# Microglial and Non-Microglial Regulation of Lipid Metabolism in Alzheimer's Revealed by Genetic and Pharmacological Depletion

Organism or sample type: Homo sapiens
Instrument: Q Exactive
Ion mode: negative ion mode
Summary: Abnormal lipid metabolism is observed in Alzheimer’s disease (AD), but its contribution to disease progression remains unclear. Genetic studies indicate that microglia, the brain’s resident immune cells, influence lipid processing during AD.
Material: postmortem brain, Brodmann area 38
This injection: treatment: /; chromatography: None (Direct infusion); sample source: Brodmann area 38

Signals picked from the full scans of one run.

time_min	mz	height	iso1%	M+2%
1.60	700.494	1.9e4	-	-
1.61	784.543	6.8e4	-	-
1.61	777.557	4.8e4	-	-
1.61	595.381	4.5e4	-	-
1.61	771.511	3.8e4	-	-
1.61	576.281	3.6e4	-	-
1.61	674.479	3.1e4	-	-
1.61	774.500	2.5e4	-	-
1.61	950.524	2.4e4	-	-
1.61	777.520	2.1e4	-	-
1.61	872.530	2.1e4	-	-
1.61	636.345	2.0e4	-	-
1.61	844.598	2.0e4	-	-
1.61	593.282	1.8e4	-	-
1.61	675.365	1.7e4	-	-
1.62	748.494	6.6e4	-	-
1.62	917.531	6.3e4	-	-
1.62	807.529	6.2e4	-	-
1.62	886.599	5.7e4	-	-
1.62	908.633	4.3e4	-	-
1.62	759.530	3.9e4	-	-
1.62	698.464	3.4e4	-	-
1.62	976.921	3.4e4	-	-
1.62	943.796	3.1e4	-	-
1.62	821.849	2.8e4	-	-
1.62	759.511	2.8e4	-	-
1.62	781.528	2.7e4	-	-
1.62	993.535	2.3e4	-	-
1.64	835.558	3.2e4	-	-
1.64	783.494	2.7e4	-	-
1.64	914.631	2.1e4	-	-
1.64	752.554	2.1e4	-	-
1.66	831.530	1.6e4	-	-
1.67	553.182	1.8e4	-	-
1.67	773.545	1.2e4	-	-
1.71	717.520	2.3e4	-	-
1.71	603.267	1.9e4	-	-
1.72	957.780	5.0e4	-	-
1.72	782.527	4.4e4	-	-
1.72	802.510	3.5e4	-	-
1.72	696.366	3.4e4	-	-
1.72	968.935	3.0e4	-	-
1.72	637.993	2.9e4	-	-
1.72	900.615	2.4e4	-	-
1.72	643.549	2.4e4	-	-
1.72	976.921	2.3e4	-	-
1.72	827.514	1.8e4	-	-
1.73	766.509	6.8e4	51	-
1.73	855.495	6.8e4	-	-
1.73	821.510	6.6e4	-	-
1.73	890.630	6.2e4	-	-
1.73	700.521	6.0e4	-	-
1.73	640.341	6.0e4	-	-
1.73	871.527	5.9e4	-	-
1.73	790.496	5.8e4	-	-
1.73	720.512	5.8e4	-	-
1.73	893.614	5.8e4	-	-
1.73	795.566	5.7e4	-	-
1.73	559.055	5.6e4	-	-
1.73	628.538	5.5e4	38	-
1.73	593.231	5.5e4	-	-
1.73	980.559	5.4e4	-	-
1.73	835.580	5.3e4	-	-
1.73	772.543	5.1e4	-	-
1.73	721.495	5.1e4	-	-
1.73	650.061	5.0e4	133	-
1.73	739.375	4.9e4	-	-
1.73	808.563	4.7e4	-	-
1.73	795.510	4.7e4	-	-
1.73	591.224	4.6e4	-	-
1.73	916.844	4.6e4	-	-
1.73	556.312	4.6e4	-	-
1.73	602.017	4.5e4	-	-
1.73	865.571	4.3e4	-	-
1.73	846.521	4.3e4	-	-
1.73	686.850	4.3e4	-	-
1.73	699.974	4.2e4	-	-
1.73	562.515	4.2e4	-	-
1.73	738.953	4.2e4	-	-
1.73	664.342	4.1e4	-	-
1.73	822.572	4.1e4	-	-
1.73	781.529	4.0e4	-	-
1.73	595.883	3.9e4	-	-
1.73	582.278	3.7e4	-	-
1.73	932.468	3.7e4	-	-
1.73	752.842	3.6e4	-	-
1.73	598.355	3.5e4	-	-
1.73	728.505	3.4e4	-	-
1.73	933.527	3.3e4	-	-
1.73	918.535	3.2e4	-	-
1.73	649.402	3.2e4	-	-
1.73	805.551	3.2e4	-	-
1.73	765.303	3.1e4	-	-
1.73	981.510	3.1e4	-	-
1.73	840.526	3.1e4	-	-
1.73	934.934	3.1e4	-	-
1.73	988.835	3.0e4	-	-
1.73	577.436	3.0e4	-	-
1.73	942.919	2.9e4	-	-
1.73	682.584	2.8e4	-	-
